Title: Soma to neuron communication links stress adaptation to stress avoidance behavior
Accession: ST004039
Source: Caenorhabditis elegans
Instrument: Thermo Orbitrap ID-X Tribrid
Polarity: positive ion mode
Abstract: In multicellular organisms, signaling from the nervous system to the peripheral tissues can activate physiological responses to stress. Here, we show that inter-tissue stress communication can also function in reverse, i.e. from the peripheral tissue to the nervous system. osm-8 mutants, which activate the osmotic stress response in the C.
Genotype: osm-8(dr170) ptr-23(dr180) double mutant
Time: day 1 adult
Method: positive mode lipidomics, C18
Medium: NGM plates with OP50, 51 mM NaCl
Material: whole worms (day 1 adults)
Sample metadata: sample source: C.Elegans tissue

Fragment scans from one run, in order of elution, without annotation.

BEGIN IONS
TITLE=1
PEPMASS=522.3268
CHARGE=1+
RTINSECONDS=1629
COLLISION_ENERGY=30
88.1118 668
97.0645 787
123.0806 999
145.8329 557
161.8884 557
359.6958 581
END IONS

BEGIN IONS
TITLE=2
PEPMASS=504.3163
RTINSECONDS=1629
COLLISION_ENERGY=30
78.4127 359
88.1119 999
113.3849 376
115.0757 416
243.4557 431
255.6355 387
END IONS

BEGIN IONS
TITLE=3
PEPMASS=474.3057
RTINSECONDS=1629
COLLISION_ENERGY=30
88.1119 999
97.0646 594
190.0690 449
303.8483 520
END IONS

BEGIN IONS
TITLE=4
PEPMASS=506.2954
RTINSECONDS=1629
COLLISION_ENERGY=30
88.1120 999
99.0437 642
111.0812 314
161.9594 307
END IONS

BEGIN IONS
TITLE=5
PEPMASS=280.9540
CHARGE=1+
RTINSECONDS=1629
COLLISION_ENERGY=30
58.6469 143
80.2029 193
98.2753 202
104.9917 999
151.7530 172
190.6942 164
211.7188 163
257.0309 168
END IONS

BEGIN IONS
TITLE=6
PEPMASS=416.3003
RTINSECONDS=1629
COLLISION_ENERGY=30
54.0413 283
88.1118 999
117.9083 279
303.9566 311
END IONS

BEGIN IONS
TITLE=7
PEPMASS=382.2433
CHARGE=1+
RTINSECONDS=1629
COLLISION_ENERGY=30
52.1967 804
76.7711 828
90.3070 885
95.2892 999
104.1570 720
105.0247 861
110.7396 969
193.0428 968
END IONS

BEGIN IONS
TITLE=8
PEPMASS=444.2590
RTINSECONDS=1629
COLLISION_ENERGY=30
88.1117 999
96.3283 388
128.5854 369
141.4643 420
267.9056 366
END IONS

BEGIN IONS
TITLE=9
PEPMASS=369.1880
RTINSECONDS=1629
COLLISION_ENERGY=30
80.1986 810
369.1874 999
END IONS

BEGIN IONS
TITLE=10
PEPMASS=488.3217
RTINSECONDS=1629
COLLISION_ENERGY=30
59.0604 321
72.0014 348
88.1119 999
102.1278 579
122.0464 393
END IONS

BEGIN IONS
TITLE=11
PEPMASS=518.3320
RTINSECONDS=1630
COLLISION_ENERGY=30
59.0603 810
60.9716 674
88.1118 999
97.0647 703
206.2572 668
500.1632 778
END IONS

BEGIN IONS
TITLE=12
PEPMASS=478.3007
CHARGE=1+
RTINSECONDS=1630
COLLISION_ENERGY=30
59.0603 762
97.0650 791
99.0443 999
115.0747 492
152.8927 426
169.0878 478
414.7265 510
425.4896 456
END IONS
